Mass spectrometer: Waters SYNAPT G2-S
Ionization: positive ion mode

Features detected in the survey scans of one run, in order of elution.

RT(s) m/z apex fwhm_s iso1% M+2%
295 107.086 9.5e2 15 - -
295 295.162 7.1e2 23 - -
295 298.201 5.2e2 28 - -
295 102.014 4.1e2 23 - -
295 101.941 3.7e2 68 - -
295 248.133 3.3e2 43 - -
295 205.124 3.1e2 25 - -
295 301.078 3.0e2 28 - -
295 174.128 3.0e2 43 - -
295 130.008 1.7e2 40 - -
299 149.096 1.0e3 16 - -
299 149.060 9.0e2 12 - -
299 289.103 8.4e2 16 - -
299 121.101 7.8e2 16 - -
299 327.085 7.5e2 20 - -
299 263.127 6.0e2 16 - -
299 109.065 4.4e2 36 - -
299 277.140 3.0e2 36 - -
299 299.159 2.7e2 25 - -
302 209.190 3.6e2 71 - -
302 453.167 2.6e2 28 - -
307 144.992 9.3e2 79 - -
307 236.938 8.7e2 48 - -
307 467.189 7.8e2 16 - -
307 237.185 7.2e2 33 - -
307 268.910 7.2e2 51 - -
307 191.940 5.5e2 71 - -
307 116.976 4.1e2 64 - -
307 250.899 2.2e2 36 - -
310 190.933 1.1e3 71 - -
310 115.965 8.6e2 63 - -
310 237.933 6.3e2 64 - -
310 209.939 6.0e2 71 - -
310 383.134 5.9e2 13 - -
310 117.935 5.7e2 71 - -
310 208.943 5.1e2 71 - -
310 179.918 2.7e2 51 - -
310 140.994 2.4e2 25 - -
315 385.182 8.2e2 20 - -
315 131.086 6.6e2 20 - -
315 158.961 6.1e2 68 - -
315 112.956 5.6e2 71 - -
315 360.181 5.1e2 16 - -
315 192.948 5.1e2 64 - -
315 181.933 4.7e2 71 - -
315 138.991 4.7e2 68 - -
315 223.906 4.4e2 71 - -
315 173.133 4.0e2 20 - -
315 226.155 3.8e2 25 - -
315 222.959 2.9e2 48 - -
315 201.887 2.5e2 40 - -
315 414.270 2.4e2 40 - -
315 179.106 2.0e2 23 - -
318 316.211 8.4e2 36 - -
318 214.916 3.9e2 56 - -
318 282.221 3.5e2 56 - -
318 137.095 3.4e2 43 - -
318 177.967 2.6e2 40 - -
318 207.110 2.1e2 61 - -
323 114.066 1.1e3 71 - -
323 110.975 1.0e3 31 - -
323 113.940 6.2e2 28 - -
323 229.085 5.6e2 23 - -
323 156.077 4.0e2 71 - -
323 193.133 2.8e2 31 - -
323 141.067 2.4e2 28 - -
326 425.143 1.0e3 31 - -
326 114.971 8.4e2 56 - -
326 124.086 5.7e2 36 - -
326 287.097 5.4e2 31 - -
326 346.260 4.3e2 23 - -
326 473.198 3.9e2 25 - -
326 196.912 3.3e2 51 - -
326 101.987 2.2e2 28 - -
330 130.966 6.6e2 71 - -
330 331.209 4.8e2 41 - -
330 179.065 3.6e2 64 - -
335 201.956 3.6e2 59 - -
338 345.187 8.6e2 33 - -
338 191.143 8.5e2 45 - -
338 399.161 8.3e2 35 - -
338 100.957 7.6e2 71 - -
338 194.069 7.6e2 25 - -
338 195.137 7.4e2 28 - -
338 103.956 3.8e2 59 - -
343 217.104 9.5e2 68 - -
343 211.131 8.0e2 23 - -
343 135.992 3.2e2 64 - -
346 221.117 8.1e2 17 - -
346 451.192 6.5e2 17 - -
346 145.064 6.4e2 32 - -
346 313.074 6.4e2 23 - -
346 203.143 6.1e2 23 - -
346 117.071 5.4e2 20 - -
346 147.080 5.4e2 43 - -
346 223.133 4.9e2 28 - -
346 467.190 4.5e2 28 - -
346 301.075 4.2e2 71 - -
351 193.122 1.0e3 32 - -
351 359.167 9.9e2 20 - -
351 413.265 9.8e2 23 - -
351 135.117 8.5e2 23 - -
351 170.096 8.4e2 68 - -
351 221.153 6.9e2 15 - -
351 194.118 6.7e2 71 - -
351 121.101 6.5e2 28 - -
351 453.170 5.9e2 15 - -
351 209.153 5.2e2 71 - -
351 175.148 3.7e2 40 - -
351 233.076 3.1e2 17 - -
355 279.092 1.0e3 71 - -
355 201.164 8.8e2 12 - -
355 312.083 8.1e2 68 - -
355 236.167 7.9e2 15 - -
355 161.097 7.6e2 20 - -
355 175.111 7.0e2 28 - -
355 181.072 6.9e2 20 - -
355 237.148 6.0e2 40 - -
355 279.157 5.8e2 68 - -
355 187.126 5.6e2 28 - -
355 427.156 4.6e2 32 - -
355 199.179 2.9e2 15 - -
358 115.054 6.3e2 25 - -
371 251.062 5.7e2 24 - -
375 159.054 1.1e3 24 - -
375 299.045 1.1e3 24 - -
375 203.062 9.8e2 24 - -
375 335.050 8.2e2 15 - -
375 163.084 7.3e2 24 - -
380 137.042 1.1e3 25 - -
380 100.917 1.1e3 24 - -
380 278.982 1.0e3 24 - -
380 195.060 1.0e3 15 - -
380 259.029 9.7e2 20 - -
380 115.009 8.5e2 24 - -
380 177.057 7.9e2 24 - -
380 244.981 7.0e2 24 - -
380 175.079 6.6e2 24 - -
383 434.989 9.9e2 20 - -
383 413.102 9.7e2 24 - -
383 141.903 9.7e2 24 - -
383 427.022 7.4e2 24 - -
383 143.029 6.5e2 24 - -
383 339.044 6.3e2 20 - -
383 237.128 6.0e2 32 - -
383 158.899 4.5e2 24 - -
387 299.116 8.7e2 20 - -
387 129.018 8.5e2 24 - -
387 117.024 7.4e2 24 - -
387 133.012 6.6e2 17 - -
387 163.048 6.3e2 24 - -
392 141.927 9.7e2 24 - -
392 385.031 9.6e2 15 - -
392 247.034 9.3e2 24 - -
392 287.087 8.7e2 24 - -
392 277.105 8.1e2 42 - -
392 205.041 7.5e2 24 - -
392 323.056 6.8e2 24 - -
392 142.910 6.7e2 24 - -
392 189.090 5.7e2 24 - -
395 179.073 7.0e2 29 - -
404 307.190 1.1e3 15 - -
404 247.169 1.0e3 32 - -
404 149.133 1.0e3 29 - -
404 121.102 9.9e2 29 - -
404 237.184 9.8e2 15 - -
404 219.138 9.4e2 24 - -
404 221.154 8.7e2 20 - -
404 275.162 7.9e2 29 - -
404 175.148 7.5e2 37 - -
404 291.157 7.2e2 20 - -
404 261.184 7.1e2 20 - -
404 123.117 7.0e2 29 - -
404 205.159 7.0e2 32 - -
404 129.069 6.8e2 29 - -
404 203.143 6.3e2 29 - -
404 159.957 5.9e2 48 - -
404 149.096 5.2e2 29 - -
404 183.117 4.4e2 32 - -
409 253.194 8.0e2 15 - -
409 463.192 7.3e2 29 - -
409 141.959 6.6e2 48 - -
409 201.164 6.2e2 37 - -
409 199.022 6.0e2 24 - -
409 187.148 5.9e2 37 - -
409 177.127 5.6e2 37 - -
409 365.193 5.4e2 32 - -
409 537.264 4.4e2 40 - -
409 285.184 4.4e2 52 - -
409 140.069 4.4e2 37 - -
412 114.066 1.0e3 171 - -
412 391.209 1.0e3 20 - -
412 281.173 1.0e3 29 - -
412 387.199 9.9e2 20 - -
412 118.065 9.7e2 44 - -
412 425.214 8.8e2 17 - -
412 395.239 7.3e2 28 - -
412 137.097 6.7e2 29 - -
412 115.055 6.4e2 20 - -
412 413.306 6.3e2 40 - -
412 347.183 6.3e2 37 - -
412 293.172 6.1e2 29 - -
412 171.117 5.0e2 32 - -
412 179.106 4.2e2 37 - -
416 380.244 5.7e2 20 - -
416 185.114 4.1e2 32 - -
420 247.130 9.6e2 176 - -
420 185.133 9.3e2 32 - -
420 128.062 9.1e2 29 - -
420 337.251 8.9e2 40 - -
420 305.172 7.5e2 25 - -
420 453.181 5.9e2 40 - -
420 467.225 5.7e2 17 - -
420 379.210 5.1e2 45 - -
420 181.073 4.9e2 60 - -
420 397.310 4.7e2 32 - -
420 335.187 4.2e2 33 - -
420 114.972 3.0e2 21 - -
424 251.163 6.6e2 37 - -
424 195.087 4.5e2 44 - -
424 155.086 3.3e2 28 - -
429 162.112 6.4e2 45 - -
429 201.956 3.3e2 33 - -
432 209.190 7.2e2 37 - -
432 308.207 6.6e2 25 - -
432 110.009 4.7e2 36 - -
437 149.024 3.7e2 53 - -
437 371.209 2.2e2 33 - -
440 495.255 6.1e2 25 - -
440 291.155 4.3e2 16 - -
440 167.056 4.0e2 16 - -
440 101.964 3.7e2 79 - -
440 277.141 2.1e2 28 - -
440 179.141 1.8e2 24 - -
440 124.956 1.6e2 28 - -
444 143.959 6.6e2 135 - -
444 313.075 4.7e2 20 - -
444 125.972 3.0e2 75 - -
444 209.937 1.6e2 36 - -
448 399.325 9.8e2 15 - -
448 140.994 7.1e2 52 - -
448 313.087 2.5e2 47 - -
448 295.149 1.3e2 20 - -
452 187.128 4.1e2 31 - -
452 161.096 3.2e2 31 - -
452 287.199 3.2e2 36 - -
457 449.250 1.0e3 21 - -
457 165.055 6.0e2 28 - -
457 194.118 5.4e2 96 - -
457 537.302 3.3e2 20 - -
457 116.974 3.2e2 28 - -
457 205.122 1.7e2 32 - -
460 313.079 4.4e2 31 - -
460 429.299 4.3e2 23 - -
460 245.112 3.7e2 44 - -
460 293.209 3.2e2 36 - -
460 251.124 2.5e2 28 - -
460 108.068 1.6e2 44 - -
465 367.208 7.9e2 39 - -
465 215.889 3.6e2 72 - -
465 317.120 3.4e2 23 - -
465 182.962 2.7e2 103 - -
465 144.065 1.8e2 28 - -
465 118.975 1.7e2 75 - -
468 443.202 3.7e2 15 - -
468 371.164 3.5e2 52 - -
468 293.172 3.3e2 20 - -
468 100.014 2.9e2 111 - -
468 153.065 2.7e2 83 - -
468 118.967 2.4e2 34 - -
468 233.076 1.9e2 23 - -
468 331.211 1.7e2 39 - -
468 114.091 1.6e2 36 - -
468 301.169 1.5e2 20 - -
472 282.279 1.0e3 28 - -
472 145.954 3.7e2 80 - -
476 268.263 6.8e2 28 - -
476 112.967 3.7e2 92 - -
476 135.970 2.2e2 111 - -
476 104.955 2.1e2 28 - -
476 207.111 1.8e2 31 - -
476 187.092 1.2e2 43 - -
480 337.234 9.0e2 16 - -
480 186.185 3.5e2 20 - -
480 217.885 2.2e2 52 - -
480 315.177 1.8e2 39 - -
484 221.117 4.7e2 55 - -
484 259.165 3.7e2 39 - -
484 119.958 2.2e2 36 - -
484 122.061 1.9e2 31 - -
488 165.991 5.8e2 99 - -
488 174.091 4.9e2 24 - -
488 229.084 3.8e2 28 - -
488 116.975 2.3e2 44 - -
488 289.124 1.7e2 47 - -
488 285.128 1.6e2 44 - -
488 252.125 1.4e2 28 - -
488 152.070 1.4e2 36 - -
488 215.090 1.3e2 36 - -
492 436.345 7.1e2 23 - -
492 133.975 3.8e2 108 - -
492 367.246 2.9e2 15 - -
492 116.962 1.5e2 67 - -
496 143.981 3.9e2 123 - -
496 107.061 2.3e2 98 - -
496 249.220 1.2e2 39 - -
499 102.955 6.3e2 75 - -
499 243.884 4.6e2 111 - -
499 235.205 3.0e2 43 - -
499 110.071 1.5e2 47 - -
504 237.221 6.7e2 120 - -
504 357.224 4.2e2 20 - -
504 261.109 3.3e2 64 - -
504 334.068 2.7e2 28 - -
504 185.116 2.7e2 91 - -
504 142.991 2.3e2 98 - -
504 140.962 2.2e2 95 - -
504 125.090 1.7e2 51 - -
504 193.133 1.4e2 28 - -
504 109.102 1.3e2 24 - -
507 313.080 5.2e2 31 - -
507 385.176 3.7e2 36 - -
507 349.032 3.0e2 32 - -
507 140.986 2.8e2 44 - -
507 291.157 2.7e2 49 - -
507 133.930 2.5e2 111 - -
507 101.011 2.4e2 31 - -
507 125.968 2.2e2 24 - -
507 134.071 1.9e2 44 - -
507 137.108 1.6e2 44 - -
507 293.285 1.5e2 41 - -
507 273.148 1.3e2 28 - -
512 263.197 3.8e2 23 - -
512 233.079 2.0e2 28 - -
512 144.081 1.8e2 44 - -
515 335.218 7.5e2 31 - -
515 105.034 7.0e2 16 - -
515 360.361 5.4e2 16 - -
515 153.067 3.3e2 75 - -
515 213.147 2.8e2 56 - -
515 171.101 2.3e2 32 - -
515 343.295 2.1e2 35 - -
520 299.161 1.1e3 32 - -
520 187.126 7.2e2 115 - -
520 126.960 7.0e2 83 - -
520 132.063 2.4e2 23 - -
524 126.961 7.8e2 49 - -
524 219.174 4.9e2 24 - -
524 379.242 3.4e2 20 - -
524 245.882 1.8e2 67 - -
524 248.133 1.7e2 49 - -
524 271.150 1.5e2 44 - -
524 161.094 1.4e2 31 - -
527 149.023 8.7e2 23 - -
527 277.213 4.2e2 28 - -
527 229.068 1.5e2 28 - -
532 215.889 2.8e2 28 - -
532 167.987 2.7e2 62 - -
532 172.152 1.9e2 68 - -
535 223.204 5.7e2 135 - -
535 295.189 2.7e2 28 - -
535 138.980 2.4e2 99 - -
535 146.981 2.2e2 39 - -
540 327.250 1.0e3 31 - -
540 265.252 5.6e2 28 - -
540 140.991 3.6e2 33 - -
540 247.240 3.5e2 20 - -
540 343.221 2.7e2 24 - -
540 301.160 2.3e2 47 - -
540 134.071 2.3e2 56 - -
540 108.069 1.5e2 44 - -
543 550.429 5.5e2 28 - -
543 291.228 3.9e2 23 - -
543 147.092 2.5e2 49 - -
543 203.105 1.3e2 71 - -
548 282.279 5.7e2 16 - -
548 144.982 5.6e2 92 - -
548 619.435 3.5e2 16 - -
548 160.097 1.7e2 16 - -
551 179.064 6.0e2 59 - -
551 350.263 4.0e2 20 - -
555 305.245 4.7e2 28 - -
555 237.111 2.2e2 28 - -
555 371.162 1.7e2 33 - -
555 149.082 1.5e2 51 - -
559 122.096 4.1e2 48 - -
559 677.477 3.4e2 20 - -
559 178.135 1.7e2 48 - -
559 162.113 1.6e2 36 - -
563 123.092 3.9e2 62 - -
563 231.148 3.1e2 48 - -
563 165.114 2.6e2 147 - -
563 146.982 2.5e2 36 - -
563 114.091 1.5e2 39 - -
563 622.466 1.5e2 20 - -
568 575.406 6.9e2 16 - -
568 245.100 4.3e2 96 - -
568 347.186 3.1e2 95 - -
568 136.087 2.6e2 95 - -
568 166.109 1.6e2 49 - -
